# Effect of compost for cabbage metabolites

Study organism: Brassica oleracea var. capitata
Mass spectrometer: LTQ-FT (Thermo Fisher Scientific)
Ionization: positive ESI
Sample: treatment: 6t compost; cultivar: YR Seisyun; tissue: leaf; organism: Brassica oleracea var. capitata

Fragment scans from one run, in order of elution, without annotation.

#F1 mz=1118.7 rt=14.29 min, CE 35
above 20% of base peak: [581.1,610.4,643.1,669.4,754.4,986.2,1054.4,1074.3,1090.8]
5-20%: [649.1,1017.6]

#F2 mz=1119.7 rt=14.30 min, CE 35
above 20% of base peak: [328.4,608.3,625.4,644.6,691.0,758.3,772.1,951.4,987.4,988.8,1028.3,1101.4]

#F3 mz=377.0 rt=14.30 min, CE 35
above 20% of base peak: [308.1,309.0]

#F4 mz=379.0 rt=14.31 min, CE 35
above 20% of base peak: [310.0,311.0]

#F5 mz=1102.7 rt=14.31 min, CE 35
above 20% of base peak: [647.3,648.4,665.2,666.2,1044.5,1084.0,1084.7]
5-20%: [339.3,485.2,486.2,504.4,607.2,608.5,891.3,892.4,971.6,1043.6]
below 5%: [599.3,632.1,746.2,893.3]

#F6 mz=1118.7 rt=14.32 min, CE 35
above 20% of base peak: [558.3,680.5,772.7,850.2,856.2,901.9,962.6,986.4,1030.1,1100.3]
5-20%: [643.2]

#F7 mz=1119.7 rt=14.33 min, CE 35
above 20% of base peak: [695.2,799.6,810.2,987.6,1008.5,1018.5,1087.8,1102.8]
5-20%: [521.3,612.0,643.5]

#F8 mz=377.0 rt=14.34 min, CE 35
above 20% of base peak: [308.0,309.0]

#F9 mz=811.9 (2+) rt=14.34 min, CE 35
above 20% of base peak: [680.5,737.0]
5-20%: [666.3,679.9,722.8,723.5,728.1,737.9,788.3,789.1,793.7,802.3,1066.5,1164.6,1165.6,1166.6,1222.6]
below 5%: [681.5]

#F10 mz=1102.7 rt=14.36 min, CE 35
above 20% of base peak: [485.3,486.3,647.3,648.4,665.3,666.4,1044.5,1084.5]
5-20%: [339.1,391.2,607.3,608.4,891.7,892.5,893.4,971.5,989.5,1043.5,1074.6,1083.6]
below 5%: [357.3,487.2,746.3]

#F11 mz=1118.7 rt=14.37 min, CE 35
above 20% of base peak: [383.0,690.3]

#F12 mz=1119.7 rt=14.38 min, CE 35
above 20% of base peak: [904.5,920.3,955.8,987.6,1070.2,1075.9]
